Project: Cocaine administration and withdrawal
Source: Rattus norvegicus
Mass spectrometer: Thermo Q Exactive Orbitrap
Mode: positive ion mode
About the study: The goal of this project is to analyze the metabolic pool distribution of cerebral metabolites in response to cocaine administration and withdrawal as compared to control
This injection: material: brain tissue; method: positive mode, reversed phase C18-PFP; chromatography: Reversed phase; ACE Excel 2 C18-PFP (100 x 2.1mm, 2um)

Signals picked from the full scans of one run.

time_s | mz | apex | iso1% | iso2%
31 | 154.8 | 8.4e4 | - | -
32 | 308.3 | 7.8e4 | - | -
33 | 400.5 | 1.1e5 | - | -
33 | 251.1 | 6.1e4 | - | -
33 | 249.9 | 4.1e4 | - | -
33 | 445.9 | 3.7e4 | - | -
33 | 474.8 | 3.7e4 | - | -
33 | 471.1 | 3.2e4 | - | -
33 | 429.0 | 3.1e4 | - | -
33 | 120.2 | 1.2e5 | - | -
33 | 248.9 | 8.3e4 | - | -
33 | 415.8 | 6.3e4 | - | -
33 | 332.6 | 6.1e4 | - | -
33 | 184.2 | 5.1e4 | - | -
33 | 305.5 | 5.1e4 | - | -
33 | 86.3 | 4.0e4 | - | -
33 | 473.8 | 3.9e4 | - | -
33 | 254.9 | 3.9e4 | - | -
33 | 529.3 | 3.4e4 | - | -
33 | 715.2 | 3.3e4 | 50 | -
33 | 481.1 | 3.2e4 | - | -
34 | 304.6 | 1.1e5 | - | -
34 | 401.5 | 9.7e4 | - | -
34 | 194.8 | 8.8e4 | - | -
34 | 402.5 | 7.2e4 | - | -
34 | 262.8 | 6.6e4 | - | -
34 | 416.5 | 6.3e4 | - | -
34 | 306.6 | 6.1e4 | - | -
34 | 414.7 | 5.8e4 | - | -
34 | 217.0 | 5.5e4 | - | -
34 | 516.0 | 5.2e4 | - | -
34 | 303.9 | 4.6e4 | - | -
34 | 514.1 | 4.5e4 | - | -
34 | 672.3 | 3.9e4 | - | -
34 | 422.9 | 3.9e4 | - | -
34 | 465.3 | 3.8e4 | - | -
34 | 629.5 | 3.8e4 | - | -
34 | 318.7 | 3.7e4 | - | -
34 | 592.9 | 3.7e4 | - | -
34 | 530.2 | 3.5e4 | - | -
34 | 471.8 | 3.4e4 | - | -
34 | 405.7 | 3.4e4 | - | -
34 | 397.1 | 3.1e4 | - | -
34 | 292.8 | 3.1e4 | - | -
34 | 248.0 | 9.2e4 | - | -
34 | 400.1 | 8.2e4 | - | -
34 | 161.2 | 6.1e4 | - | -
34 | 286.7 | 5.0e4 | - | -
34 | 417.5 | 4.3e4 | - | -
34 | 348.4 | 4.0e4 | - | -
34 | 548.6 | 3.7e4 | - | -
34 | 444.0 | 3.5e4 | - | -
34 | 431.6 | 3.5e4 | - | -
34 | 403.4 | 3.3e4 | - | -
34 | 558.0 | 3.2e4 | - | -
34 | 246.2 | 3.1e4 | - | -
35 | 265.1 | 7.5e4 | - | -
35 | 686.2 | 3.9e4 | - | -
35 | 262.1 | 3.7e4 | - | -
35 | 584.7 | 3.5e4 | - | -
35 | 702.1 | 4.3e4 | - | -
35 | 436.5 | 3.2e4 | - | -
36 | 215.2 | 6.0e4 | - | -
36 | 183.1 | 9.2e4 | - | -
36 | 320.9 | 5.3e4 | - | -
36 | 456.8 | 4.3e4 | - | -
36 | 372.9 | 4.2e4 | - | -
36 | 502.9 | 3.7e4 | - | -
36 | 173.1 | 3.5e4 | - | -
36 | 608.6 | 3.2e4 | - | -
36 | 298.3 | 4.7e4 | 32 | -
36 | 830.3 | 4.6e4 | - | -
36 | 540.8 | 4.0e4 | - | -
36 | 844.5 | 3.5e4 | - | -
36 | 776.6 | 3.5e4 | - | -
36 | 641.1 | 3.5e4 | - | -
36 | 692.7 | 3.5e4 | - | -
36 | 524.8 | 3.3e4 | - | -
36 | 998.6 | 3.2e4 | - | -
37 | 678.5 | 6.3e4 | - | -
37 | 442.8 | 5.8e4 | - | -
37 | 85.1 | 4.8e4 | - | -
37 | 598.7 | 4.3e4 | - | -
37 | 528.7 | 4.2e4 | - | -
37 | 950.9 | 4.1e4 | - | -
37 | 80.3 | 3.7e4 | - | -
37 | 709.0 | 3.1e4 | - | -
37 | 646.6 | 1.1e5 | 39 | -
37 | 546.7 | 1.0e5 | - | -
37 | 730.8 | 8.4e4 | 43 | -
37 | 109.1 | 6.8e4 | - | -
37 | 610.7 | 6.6e4 | - | -
37 | 648.7 | 6.4e4 | 50 | -
37 | 766.7 | 6.2e4 | - | -
37 | 682.6 | 6.0e4 | - | -
37 | 530.7 | 5.6e4 | - | -
37 | 535.8 | 4.1e4 | - | -
37 | 952.1 | 4.0e4 | - | -
37 | 537.1 | 3.5e4 | - | -
37 | 428.8 | 3.3e4 | - | -
37 | 478.7 | 1.4e5 | - | -
37 | 578.6 | 1.3e5 | 40 | -
37 | 426.7 | 1.2e5 | - | -
37 | 290.9 | 1.2e5 | - | -
37 | 310.8 | 9.3e4 | - | -
37 | 462.8 | 8.3e4 | - | -
37 | 662.6 | 7.9e4 | 56 | -
37 | 526.6 | 7.8e4 | - | -
37 | 798.4 | 6.6e4 | - | -
37 | 850.5 | 6.4e4 | - | -
37 | 784.6 | 5.8e4 | - | -
37 | 716.6 | 5.6e4 | - | -
37 | 292.9 | 5.2e4 | - | -
37 | 261.0 | 5.1e4 | - | -
37 | 512.2 | 4.8e4 | - | -
37 | 852.8 | 4.7e4 | - | -
37 | 227.1 | 4.7e4 | - | -
37 | 458.9 | 4.3e4 | - | -
37 | 374.8 | 4.2e4 | - | -
37 | 155.1 | 4.1e4 | - | -
37 | 344.8 | 4.1e4 | - | -
37 | 869.6 | 3.7e4 | - | -
37 | 803.6 | 3.4e4 | - | -
37 | 378.8 | 3.3e4 | - | -
38 | 358.8 | 1.4e5 | - | -
38 | 510.7 | 1.3e5 | - | -
38 | 714.6 | 1.2e5 | 51 | -
38 | 630.7 | 1.1e5 | 34 | -
38 | 614.6 | 1.0e5 | - | -
38 | 594.6 | 9.7e4 | - | -
38 | 394.8 | 9.1e4 | - | -
38 | 159.0 | 8.7e4 | - | -
38 | 535.3 | 8.0e4 | - | -
38 | 664.7 | 7.4e4 | - | -
38 | 496.8 | 6.8e4 | - | -
38 | 603.8 | 6.7e4 | - | -
38 | 596.7 | 6.5e4 | - | -
38 | 383.9 | 6.1e4 | - | -
38 | 745.9 | 6.0e4 | - | -
38 | 818.3 | 5.7e4 | - | -
38 | 695.3 | 5.7e4 | - | -
38 | 673.7 | 5.6e4 | - | -
38 | 898.4 | 5.6e4 | - | -
38 | 973.4 | 5.5e4 | - | -
38 | 503.8 | 5.5e4 | - | -
38 | 200.2 | 5.4e4 | - | -
38 | 807.4 | 5.4e4 | - | -
38 | 639.7 | 5.3e4 | - | -
38 | 756.8 | 5.3e4 | - | -
38 | 493.9 | 5.3e4 | - | -
38 | 632.7 | 5.0e4 | - | -
38 | 605.9 | 4.9e4 | - | -
38 | 624.8 | 4.8e4 | - | -
38 | 913.8 | 4.8e4 | - | -
38 | 722.7 | 4.8e4 | - | -
38 | 739.6 | 4.7e4 | - | -
38 | 604.7 | 4.5e4 | - | -
38 | 866.6 | 4.0e4 | - | -
38 | 412.8 | 3.9e4 | - | -
38 | 507.4 | 3.8e4 | - | -
38 | 694.0 | 3.5e4 | - | -
38 | 768.7 | 3.5e4 | - | -
38 | 688.9 | 3.1e4 | - | -
38 | 296.8 | 1.4e5 | - | -
38 | 845.3 | 1.1e5 | 33 | -
38 | 584.3 | 1.1e5 | - | -
38 | 189.2 | 1.1e5 | - | -
38 | 847.6 | 1.0e5 | - | -
38 | 730.1 | 1.0e5 | - | -
38 | 628.7 | 9.7e4 | - | -
38 | 907.0 | 9.6e4 | - | -
38 | 280.9 | 9.6e4 | - | -
38 | 232.1 | 9.0e4 | - | -
38 | 782.5 | 8.7e4 | 51 | -
38 | 746.6 | 8.4e4 | 63 | -
38 | 931.6 | 8.1e4 | - | -
38 | 619.8 | 8.1e4 | 47 | -
38 | 941.9 | 8.0e4 | - | -
38 | 612.6 | 8.0e4 | - | -
38 | 284.0 | 8.0e4 | - | -
38 | 920.5 | 8.0e4 | - | -
38 | 882.9 | 7.9e4 | 61 | -
38 | 947.1 | 7.8e4 | - | -
38 | 553.5 | 7.8e4 | - | -
38 | 573.9 | 7.8e4 | - | -
38 | 519.8 | 7.7e4 | 52 | -
38 | 976.8 | 7.7e4 | 72 | -
38 | 958.0 | 7.6e4 | 44 | -
38 | 810.9 | 7.5e4 | - | -
38 | 300.0 | 7.5e4 | - | -
38 | 600.9 | 7.3e4 | 55 | -
38 | 642.0 | 7.2e4 | - | -
38 | 698.6 | 7.2e4 | - | -
38 | 899.6 | 7.2e4 | - | -
38 | 686.1 | 7.1e4 | - | -
38 | 939.0 | 7.1e4 | - | -
38 | 672.8 | 7.0e4 | - | -
38 | 832.5 | 7.0e4 | - | -
38 | 968.5 | 7.0e4 | - | -
38 | 602.9 | 7.0e4 | - | -
38 | 855.8 | 6.9e4 | 80 | -
38 | 874.8 | 6.8e4 | 81 | -
38 | 707.9 | 6.8e4 | 63 | -
38 | 629.8 | 6.7e4 | - | -
38 | 634.9 | 6.6e4 | 59 | -
38 | 895.7 | 6.6e4 | - | -
38 | 989.3 | 6.6e4 | - | -
38 | 681.4 | 6.5e4 | - | -
38 | 595.8 | 6.5e4 | - | -
38 | 587.8 | 6.4e4 | - | -
38 | 732.4 | 6.4e4 | - | -
38 | 996.7 | 6.4e4 | 75 | -
38 | 764.6 | 6.3e4 | - | -
38 | 489.2 | 6.3e4 | - | -
38 | 983.7 | 6.3e4 | - | -
38 | 567.0 | 6.3e4 | - | -
38 | 787.7 | 6.3e4 | 71 | -
38 | 532.8 | 6.3e4 | - | -
38 | 663.5 | 6.3e4 | - | -
38 | 710.8 | 6.3e4 | 62 | -
38 | 835.7 | 6.2e4 | - | -
38 | 656.6 | 6.2e4 | 59 | -
38 | 547.7 | 6.2e4 | - | -
38 | 701.5 | 6.2e4 | - | -
38 | 918.0 | 6.2e4 | - | -
38 | 761.6 | 6.1e4 | - | -
38 | 585.6 | 6.0e4 | - | -
38 | 480.8 | 6.0e4 | - | -
38 | 853.9 | 6.0e4 | 70 | -
38 | 568.8 | 6.0e4 | - | -
38 | 689.9 | 6.0e4 | 66 | -
38 | 679.7 | 5.9e4 | - | -
38 | 819.9 | 5.9e4 | - | -
38 | 555.7 | 5.9e4 | - | -
38 | 573.0 | 5.9e4 | - | -
38 | 703.2 | 5.9e4 | - | -
38 | 581.4 | 5.9e4 | - | -
38 | 911.9 | 5.9e4 | 54 | -
38 | 607.7 | 5.8e4 | - | -
38 | 622.9 | 5.8e4 | - | -
38 | 669.7 | 5.8e4 | 56 | -
38 | 834.5 | 5.8e4 | - | -
38 | 881.9 | 5.8e4 | - | -
38 | 651.0 | 5.8e4 | 57 | -
38 | 218.1 | 5.7e4 | - | -
38 | 966.2 | 5.7e4 | - | -
38 | 979.8 | 5.7e4 | 82 | -
38 | 854.9 | 5.6e4 | - | -
38 | 618.8 | 5.6e4 | - | -
38 | 589.8 | 5.6e4 | - | -
38 | 921.9 | 5.5e4 | - | -
38 | 733.4 | 5.5e4 | 73 | -
38 | 738.7 | 5.5e4 | - | -
38 | 825.7 | 5.5e4 | - | -
38 | 539.9 | 5.5e4 | - | -
38 | 961.3 | 5.4e4 | - | -
38 | 726.8 | 5.4e4 | - | -
38 | 951.8 | 5.4e4 | - | -
38 | 999.0 | 5.4e4 | 43 | -
38 | 840.5 | 5.3e4 | - | -
38 | 735.5 | 5.3e4 | 70 | -
38 | 676.9 | 5.3e4 | - | -
38 | 945.4 | 5.3e4 | 89 | -
38 | 551.2 | 5.2e4 | - | -
38 | 504.8 | 5.2e4 | - | -
38 | 713.8 | 5.2e4 | - | -
38 | 136.3 | 5.1e4 | - | -
38 | 727.6 | 5.1e4 | - | -
38 | 484.3 | 5.1e4 | - | -
38 | 588.8 | 5.1e4 | - | -
38 | 872.0 | 5.0e4 | - | -
38 | 758.7 | 4.9e4 | - | -
38 | 769.2 | 4.9e4 | - | -
38 | 903.1 | 4.9e4 | - | -
38 | 704.9 | 4.9e4 | - | -
38 | 637.3 | 4.8e4 | - | -
38 | 824.6 | 4.8e4 | - | -
38 | 533.7 | 4.8e4 | - | -
38 | 750.5 | 4.8e4 | - | -
38 | 723.7 | 4.8e4 | - | -
38 | 556.9 | 4.8e4 | - | -
38 | 873.3 | 4.8e4 | - | -
38 | 464.7 | 4.8e4 | - | -
38 | 516.7 | 4.7e4 | - | -
38 | 893.3 | 4.7e4 | - | -
38 | 565.2 | 4.7e4 | - | -
38 | 917.0 | 4.5e4 | - | -
38 | 693.2 | 4.4e4 | - | -
38 | 539.2 | 4.3e4 | - | -
38 | 791.3 | 4.1e4 | - | -
38 | 608.9 | 4.1e4 | - | -
38 | 453.1 | 4.0e4 | - | -
38 | 487.1 | 4.0e4 | - | -
38 | 796.6 | 4.0e4 | - | -
38 | 688.1 | 4.0e4 | - | -
38 | 638.4 | 3.9e4 | - | -
38 | 491.3 | 3.9e4 | - | -
38 | 661.0 | 3.8e4 | - | -
38 | 712.8 | 3.7e4 | - | -
38 | 483.0 | 3.7e4 | - | -
38 | 694.6 | 3.6e4 | - | -
38 | 644.0 | 3.6e4 | - | -
38 | 644.8 | 3.5e4 | - | -
38 | 710.0 | 3.5e4 | - | -
38 | 446.0 | 3.4e4 | - | -
38 | 454.1 | 3.4e4 | - | -
38 | 859.6 | 3.3e4 | - | -
38 | 438.1 | 3.3e4 | - | -
38 | 487.9 | 3.1e4 | - | -
38 | 576.0 | 3.1e4 | - | -
39 | 128.2 | 1.1e5 | - | -
39 | 888.8 | 1.1e5 | 51 | -
39 | 925.8 | 1.1e5 | - | -
39 | 991.6 | 1.1e5 | 58 | -
39 | 950.2 | 9.7e4 | - | -
39 | 720.8 | 9.5e4 | - | -
39 | 886.5 | 9.5e4 | - | -
39 | 747.1 | 9.3e4 | - | -
39 | 963.1 | 9.0e4 | 77 | -
39 | 617.5 | 8.5e4 | - | -
39 | 741.5 | 8.4e4 | 49 | -
39 | 536.5 | 8.3e4 | 50 | -
39 | 695.7 | 8.3e4 | 54 | -
39 | 315.9 | 8.0e4 | - | -
39 | 927.2 | 8.0e4 | 86 | -
39 | 685.1 | 8.0e4 | - | -
39 | 932.9 | 7.9e4 | 68 | -
39 | 687.5 | 7.9e4 | - | -
39 | 792.3 | 7.8e4 | - | -
39 | 867.5 | 7.8e4 | - | -
39 | 879.7 | 7.5e4 | - | -
39 | 797.6 | 7.3e4 | - | -
39 | 777.8 | 7.3e4 | - | -
39 | 984.7 | 7.2e4 | 68 | -
39 | 806.1 | 7.1e4 | - | -
39 | 894.5 | 7.1e4 | - | -
39 | 967.8 | 7.0e4 | - | -
39 | 759.4 | 7.0e4 | - | -
39 | 744.7 | 7.0e4 | 76 | -
39 | 949.0 | 7.0e4 | - | -
39 | 611.7 | 6.9e4 | - | -
39 | 532.0 | 6.9e4 | - | -
39 | 905.4 | 6.8e4 | - | -
39 | 761.0 | 6.8e4 | - | -
39 | 827.6 | 6.7e4 | - | -
39 | 799.4 | 6.7e4 | - | -
39 | 826.7 | 6.6e4 | - | -
39 | 748.5 | 6.6e4 | - | -
39 | 972.9 | 6.5e4 | - | -
39 | 591.0 | 6.5e4 | 44 | -
39 | 981.7 | 6.5e4 | - | -
39 | 955.8 | 6.5e4 | - | -
39 | 544.7 | 6.4e4 | 43 | -
39 | 724.8 | 6.4e4 | 57 | -
39 | 775.6 | 6.4e4 | - | -
39 | 884.5 | 6.4e4 | - | -
39 | 706.4 | 6.4e4 | - | -
39 | 770.1 | 6.3e4 | - | -
39 | 621.9 | 6.2e4 | - | -
39 | 737.7 | 5.9e4 | - | -
39 | 935.7 | 5.8e4 | 76 | -
39 | 819.2 | 5.8e4 | - | -
39 | 845.9 | 5.8e4 | - | -
39 | 709.6 | 5.8e4 | - | -
39 | 811.4 | 5.8e4 | - | -
39 | 645.8 | 5.7e4 | - | -
39 | 923.8 | 5.7e4 | 71 | -
39 | 654.5 | 5.7e4 | - | -
39 | 930.7 | 5.5e4 | - | -
39 | 972.2 | 5.5e4 | - | -
39 | 656.0 | 5.5e4 | - | -
39 | 864.3 | 5.5e4 | - | -
39 | 509.8 | 5.5e4 | - | -
39 | 971.1 | 5.3e4 | - | -
39 | 897.3 | 5.3e4 | - | -
39 | 455.8 | 5.2e4 | - | -
39 | 863.0 | 5.2e4 | - | -
39 | 908.7 | 5.2e4 | - | -
39 | 787.4 | 5.1e4 | - | -
39 | 276.2 | 5.1e4 | - | -
39 | 552.9 | 5.0e4 | - | -
39 | 657.0 | 5.0e4 | - | -
39 | 658.2 | 5.0e4 | - | -
39 | 763.0 | 5.0e4 | - | -
39 | 909.3 | 5.0e4 | - | -
39 | 959.7 | 4.9e4 | 95 | -
39 | 975.2 | 4.9e4 | - | -
39 | 892.4 | 4.8e4 | - | -
39 | 870.9 | 4.7e4 | - | -
39 | 851.7 | 4.6e4 | - | -
39 | 772.9 | 4.6e4 | 69 | -
39 | 794.3 | 4.5e4 | 76 | -
39 | 718.7 | 4.5e4 | - | -
39 | 719.3 | 4.5e4 | - | -
39 | 954.7 | 4.5e4 | - | -
39 | 774.7 | 4.4e4 | - | -
39 | 660.0 | 4.4e4 | - | -
39 | 810.5 | 4.3e4 | - | -
39 | 607.0 | 4.2e4 | - | -
39 | 877.7 | 4.2e4 | - | -
